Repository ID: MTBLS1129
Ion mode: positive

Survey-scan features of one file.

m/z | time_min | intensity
357.298 | 7.83 | 4.9e3
438.501 | 7.83 | 2.8e3
540.445 | 7.83 | 2.8e3
437.193 | 7.83 | 6.6e3
536.371 | 7.84 | 1.2e4
558.351 | 7.84 | 5.0e3
909.533 | 7.84 | 3.5e3
601.518 | 7.84 | 2.8e3
796.593 | 7.84 | 2.7e3
578.416 | 7.85 | 5.0e3
167.987 | 7.85 | 4.5e3
343.786 | 7.85 | 2.8e3
307.264 | 7.85 | 1.3e4
665.465 | 7.85 | 9.6e3
363.181 | 7.85 | 5.7e3
282.277 | 7.86 | 4.1e3
230.138 | 7.86 | 3.7e3
868.544 | 7.86 | 3.5e3
69.994 | 7.87 | 3.9e3
218.151 | 7.87 | 3.8e3
850.546 | 7.87 | 3.4e3
371.101 | 7.87 | 3.4e3
92.504 | 7.87 | 3.0e3
882.495 | 7.87 | 2.4e3
559.131 | 7.88 | 1.3e4
355.068 | 7.88 | 3.0e3
354.285 | 7.88 | 7.9e3
100.510 | 7.88 | 6.3e3
91.008 | 7.88 | 3.4e3
790.558 | 7.88 | 2.8e3
99.512 | 7.89 | 1.4e4
494.317 | 7.89 | 8.0e3
245.099 | 7.89 | 2.9e3
666.473 | 7.89 | 3.5e3
478.332 | 7.89 | 3.0e3
893.556 | 7.89 | 3.0e3
143.959 | 7.90 | 1.0e4
648.464 | 7.90 | 2.4e3
165.989 | 7.90 | 1.1e4
745.569 | 7.90 | 4.4e3
220.023 | 7.90 | 3.9e3
337.103 | 7.91 | 5.8e3
399.248 | 7.91 | 2.3e3
909.541 | 7.91 | 3.4e3
517.392 | 7.91 | 2.7e3
723.497 | 7.91 | 2.4e3
229.142 | 7.92 | 8.4e3
471.331 | 7.92 | 4.7e3
230.141 | 7.92 | 3.5e3
473.364 | 7.92 | 3.4e3
559.381 | 7.92 | 2.8e3
218.148 | 7.93 | 3.1e3
271.154 | 7.93 | 2.4e3
142.988 | 7.93 | 6.2e3
145.954 | 7.93 | 4.5e3
472.362 | 7.94 | 9.9e3
261.130 | 7.94 | 8.7e3
516.387 | 7.94 | 6.4e3
186.981 | 7.94 | 6.7e3
745.559 | 7.94 | 4.5e3
850.558 | 7.94 | 4.4e3
220.026 | 7.94 | 4.1e3
706.585 | 7.94 | 3.4e3
428.335 | 7.95 | 1.1e4
534.391 | 7.95 | 3.0e3
236.070 | 7.95 | 5.7e3
247.167 | 7.95 | 4.9e3
218.151 | 7.95 | 3.7e3
883.507 | 7.95 | 2.2e3
230.138 | 7.96 | 3.3e3
421.238 | 7.96 | 2.8e3
139.095 | 7.96 | 2.6e3
471.333 | 7.97 | 4.6e3
327.198 | 7.97 | 3.2e3
667.558 | 7.98 | 5.9e3
812.610 | 7.98 | 4.7e3
539.332 | 7.98 | 2.6e3
538.339 | 7.98 | 1.2e4
796.596 | 7.99 | 2.9e3
204.124 | 7.99 | 2.5e3
111.092 | 7.99 | 5.3e3
850.551 | 7.99 | 4.9e3
177.113 | 8.00 | 3.6e3
166.987 | 8.00 | 2.5e3
256.264 | 8.01 | 1.0e4
241.885 | 8.01 | 9.3e3
280.096 | 8.01 | 8.4e3
132.053 | 8.01 | 2.7e3
604.539 | 8.01 | 4.9e3
333.276 | 8.01 | 4.7e3
578.521 | 8.01 | 3.2e3
814.687 | 8.01 | 3.0e3
89.507 | 8.01 | 3.0e3
389.198 | 8.01 | 2.6e3
112.018 | 8.01 | 2.5e3
133.062 | 8.01 | 2.5e3
520.376 | 8.02 | 1.3e4
744.558 | 8.02 | 1.3e4
724.519 | 8.02 | 5.3e3
752.533 | 8.02 | 5.2e3
542.358 | 8.02 | 4.7e3
796.584 | 8.02 | 3.3e3
882.492 | 8.02 | 3.1e3
750.538 | 8.02 | 3.0e3
718.538 | 8.02 | 5.4e3
422.302 | 8.03 | 1.2e4
406.534 | 8.03 | 7.5e3
360.321 | 8.03 | 5.7e3
833.237 | 8.03 | 3.9e3
245.099 | 8.03 | 2.8e3
478.327 | 8.03 | 2.4e3
559.388 | 8.03 | 2.4e3
220.026 | 8.03 | 4.1e3
230.141 | 8.03 | 3.8e3
728.562 | 8.03 | 3.5e3
466.533 | 8.03 | 3.4e3
321.314 | 8.04 | 3.2e3
560.412 | 8.04 | 5.5e3
384.309 | 8.04 | 4.5e3
517.389 | 8.04 | 2.8e3
437.190 | 8.05 | 5.6e3
622.439 | 8.06 | 3.0e3
164.116 | 8.07 | 3.3e3
865.523 | 8.07 | 3.1e3
315.193 | 8.07 | 3.1e3
245.102 | 8.07 | 2.8e3
247.167 | 8.07 | 5.2e3
239.149 | 8.07 | 2.4e3
489.361 | 8.08 | 9.0e3
709.494 | 8.08 | 4.9e3
271.154 | 8.08 | 2.8e3
702.543 | 8.08 | 2.3e3
445.335 | 8.08 | 5.5e3
460.270 | 8.08 | 4.4e3
770.586 | 8.08 | 2.5e3
199.187 | 8.09 | 9.1e3
746.594 | 8.09 | 7.9e3
835.664 | 8.09 | 5.2e3
893.557 | 8.09 | 4.4e3
152.082 | 8.09 | 2.3e3
867.541 | 8.10 | 1.1e4
395.220 | 8.10 | 8.9e3
184.072 | 8.10 | 7.1e3
734.567 | 8.10 | 4.3e3
774.612 | 8.10 | 3.9e3
666.475 | 8.10 | 4.0e3
798.538 | 8.11 | 7.7e3
785.584 | 8.11 | 7.5e3
747.597 | 8.11 | 3.2e3
622.444 | 8.11 | 2.6e3
231.132 | 8.11 | 2.5e3
675.542 | 8.11 | 3.2e3
824.551 | 8.11 | 3.2e3
769.584 | 8.11 | 3.1e3
258.136 | 8.11 | 2.8e3
133.062 | 8.11 | 2.5e3
575.508 | 8.11 | 2.3e3
762.589 | 8.12 | 1.1e4
772.611 | 8.12 | 3.4e3
789.621 | 8.12 | 7.9e3
399.249 | 8.12 | 3.1e3
534.390 | 8.12 | 2.6e3
176.117 | 8.12 | 2.4e3
799.542 | 8.12 | 2.4e3
546.394 | 8.13 | 3.8e3
437.195 | 8.14 | 4.9e3
441.298 | 8.14 | 2.8e3
494.316 | 8.14 | 9.4e3
796.586 | 8.14 | 5.3e3
713.446 | 8.14 | 4.3e3
399.256 | 8.14 | 3.7e3
697.522 | 8.14 | 3.5e3
882.491 | 8.14 | 2.3e3
850.552 | 8.15 | 1.2e4
681.575 | 8.15 | 1.1e4
768.570 | 8.15 | 1.1e4
766.544 | 8.15 | 1.0e4
380.208 | 8.15 | 9.9e3
804.549 | 8.15 | 9.6e3
301.075 | 8.15 | 7.7e3
756.550 | 8.15 | 6.5e3
835.662 | 8.15 | 5.8e3
339.181 | 8.15 | 5.5e3
741.530 | 8.15 | 4.4e3
740.525 | 8.15 | 4.3e3
848.542 | 8.15 | 4.3e3
752.527 | 8.15 | 3.9e3
742.534 | 8.15 | 3.9e3
421.232 | 8.15 | 3.6e3
782.851 | 8.15 | 2.9e3
816.586 | 8.15 | 2.8e3
643.255 | 8.15 | 2.7e3
265.253 | 8.15 | 1.0e4
754.536 | 8.15 | 8.8e3
834.596 | 8.15 | 5.7e3
876.570 | 8.15 | 3.8e3
158.153 | 8.15 | 3.8e3
378.208 | 8.15 | 3.7e3
557.219 | 8.15 | 2.5e3
450.291 | 8.16 | 8.7e3
794.594 | 8.16 | 5.7e3
769.584 | 8.16 | 3.9e3
723.497 | 8.16 | 3.4e3
171.148 | 8.16 | 2.6e3
651.565 | 8.17 | 7.2e3
767.546 | 8.17 | 4.3e3
706.589 | 8.17 | 2.4e3
391.284 | 8.17 | 2.3e3
365.137 | 8.17 | 2.8e3
652.566 | 8.18 | 2.8e3
762.589 | 8.18 | 9.8e3
354.284 | 8.18 | 8.5e3
400.304 | 8.18 | 4.7e3
248.055 | 8.18 | 3.7e3
239.145 | 8.18 | 2.2e3
218.148 | 8.19 | 3.9e3
261.130 | 8.20 | 8.6e3
719.626 | 8.20 | 4.1e3
740.519 | 8.20 | 3.1e3
152.082 | 8.20 | 2.6e3
239.149 | 8.20 | 2.8e3
312.152 | 8.20 | 2.3e3
171.153 | 8.21 | 2.3e3
245.102 | 8.22 | 2.7e3
437.192 | 8.22 | 5.1e3
833.238 | 8.22 | 4.5e3
382.319 | 8.22 | 2.4e3
152.087 | 8.22 | 2.3e3
383.203 | 8.23 | 1.3e4
399.249 | 8.23 | 4.2e3
604.439 | 8.23 | 2.8e3
835.237 | 8.23 | 2.3e3
460.267 | 8.23 | 4.0e3
158.153 | 8.23 | 3.1e3
494.564 | 8.24 | 8.5e3
834.591 | 8.24 | 3.2e3
451.304 | 8.24 | 2.3e3
236.070 | 8.24 | 6.5e3
171.148 | 8.24 | 2.6e3
283.172 | 8.24 | 2.4e3
359.240 | 8.25 | 7.6e3
384.309 | 8.25 | 4.4e3
158.963 | 8.25 | 3.3e3
218.151 | 8.26 | 3.5e3
429.336 | 8.26 | 3.1e3
243.941 | 8.26 | 2.6e3
516.386 | 8.26 | 6.4e3
832.238 | 8.26 | 5.8e3
230.138 | 8.27 | 4.2e3
713.441 | 8.27 | 2.5e3
868.543 | 8.28 | 3.2e3
231.129 | 8.28 | 2.4e3
804.550 | 8.28 | 4.8e3
427.304 | 8.29 | 7.1e3
568.567 | 8.29 | 4.3e3
640.587 | 8.29 | 2.7e3
354.283 | 8.30 | 8.1e3
610.576 | 8.30 | 4.4e3
190.107 | 8.30 | 4.1e3
336.323 | 8.30 | 5.0e3
752.536 | 8.30 | 2.6e3
235.040 | 8.30 | 2.5e3
247.163 | 8.31 | 5.8e3
754.531 | 8.31 | 3.5e3
709.506 | 8.31 | 3.2e3
236.070 | 8.31 | 6.6e3
149.082 | 8.31 | 5.9e3
226.952 | 8.31 | 3.3e3
175.097 | 8.31 | 3.1e3
357.137 | 8.32 | 8.4e3
359.239 | 8.32 | 8.4e3
220.023 | 8.32 | 5.4e3
327.193 | 8.32 | 3.2e3
239.145 | 8.32 | 2.5e3
834.238 | 8.33 | 4.1e3
271.158 | 8.33 | 2.8e3
868.546 | 8.33 | 2.5e3
171.147 | 8.33 | 2.4e3
118.122 | 8.35 | 9.2e3
460.269 | 8.35 | 4.0e3
239.149 | 8.35 | 2.6e3
709.496 | 8.36 | 3.4e3
152.117 | 8.36 | 2.7e3
283.172 | 8.36 | 2.5e3
604.445 | 8.36 | 2.3e3
280.098 | 8.36 | 4.9e3
272.152 | 8.36 | 3.7e3
421.235 | 8.36 | 3.3e3
231.132 | 8.36 | 2.4e3
280.095 | 8.37 | 5.2e3
216.125 | 8.37 | 2.4e3
344.230 | 8.37 | 2.3e3
312.091 | 8.37 | 6.4e3
426.218 | 8.37 | 3.1e3
220.023 | 8.38 | 6.0e3
341.304 | 8.38 | 3.2e3
421.229 | 8.39 | 2.9e3
633.150 | 8.39 | 3.1e3
247.167 | 8.40 | 6.2e3
218.148 | 8.40 | 3.6e3
353.143 | 8.41 | 2.5e3
235.043 | 8.41 | 3.3e3
327.195 | 8.41 | 2.5e3
515.353 | 8.41 | 2.4e3
306.129 | 8.41 | 2.3e3
343.291 | 8.42 | 2.3e3
247.163 | 8.42 | 6.6e3
230.138 | 8.42 | 4.2e3
218.151 | 8.42 | 3.3e3
239.149 | 8.42 | 2.9e3
744.566 | 8.43 | 3.2e3
299.139 | 8.43 | 2.3e3
665.468 | 8.43 | 4.8e3
820.612 | 8.43 | 4.1e3
834.237 | 8.43 | 3.7e3
171.148 | 8.43 | 2.5e3
163.097 | 8.44 | 5.2e3
522.595 | 8.44 | 1.2e4
406.266 | 8.44 | 7.1e3
152.082 | 8.44 | 2.5e3
292.113 | 8.45 | 3.2e3
195.156 | 8.45 | 3.0e3
776.585 | 8.45 | 7.2e3
306.126 | 8.46 | 2.7e3
261.130 | 8.46 | 1.1e4
283.175 | 8.46 | 2.3e3
663.453 | 8.47 | 9.9e3
737.513 | 8.47 | 6.3e3
445.336 | 8.47 | 3.2e3
685.433 | 8.48 | 5.9e3
694.487 | 8.48 | 3.7e3
151.095 | 8.48 | 2.4e3
693.489 | 8.49 | 1.0e4
515.356 | 8.49 | 2.5e3
744.566 | 8.49 | 2.5e3
190.105 | 8.50 | 4.0e3
672.541 | 8.50 | 3.0e3
312.328 | 8.51 | 1.1e4
241.884 | 8.51 | 9.6e3
393.213 | 8.51 | 9.0e3
316.933 | 8.51 | 8.0e3
167.992 | 8.51 | 4.8e3
132.053 | 8.51 | 3.4e3
225.195 | 8.51 | 2.4e3
247.167 | 8.51 | 6.4e3
140.995 | 8.51 | 4.1e3
218.148 | 8.51 | 3.7e3
638.606 | 8.51 | 3.2e3
354.283 | 8.52 | 6.9e3
628.514 | 8.52 | 6.1e3
471.328 | 8.52 | 4.2e3
349.183 | 8.52 | 3.9e3
406.268 | 8.52 | 6.6e3
176.117 | 8.52 | 2.9e3
133.066 | 8.52 | 2.3e3
540.460 | 8.53 | 1.2e4
261.130 | 8.53 | 1.2e4
584.486 | 8.53 | 1.0e4
665.462 | 8.53 | 4.6e3
513.430 | 8.53 | 3.0e3
327.195 | 8.53 | 2.5e3
425.214 | 8.53 | 1.4e4
229.139 | 8.53 | 1.2e4
136.021 | 8.53 | 5.9e3
245.099 | 8.53 | 3.5e3
496.433 | 8.53 | 2.9e3
362.241 | 8.54 | 3.1e3
421.232 | 8.54 | 2.5e3
191.128 | 8.54 | 2.8e3
236.070 | 8.55 | 7.2e3
204.122 | 8.55 | 3.2e3
218.148 | 8.56 | 3.7e3
158.964 | 8.56 | 4.0e3
226.948 | 8.56 | 3.1e3
312.152 | 8.56 | 2.3e3
164.117 | 8.57 | 4.3e3
243.941 | 8.57 | 2.8e3
171.148 | 8.57 | 2.5e3
229.142 | 8.58 | 1.2e4
230.141 | 8.58 | 4.4e3
226.952 | 8.58 | 2.7e3
362.237 | 8.58 | 2.6e3
261.133 | 8.59 | 1.3e4
121.028 | 8.59 | 4.5e3
429.240 | 8.60 | 1.1e4
413.632 | 8.60 | 5.9e3
167.032 | 8.60 | 4.5e3
436.342 | 8.60 | 2.8e3
239.145 | 8.60 | 2.3e3
708.511 | 8.62 | 6.2e3
230.138 | 8.62 | 4.0e3
165.112 | 8.63 | 5.5e3
271.158 | 8.63 | 2.4e3
220.023 | 8.64 | 6.6e3
248.055 | 8.65 | 5.0e3
361.232 | 8.65 | 1.1e4
301.072 | 8.66 | 3.7e3
550.627 | 8.66 | 6.5e3
301.077 | 8.66 | 4.4e3
306.133 | 8.66 | 2.5e3
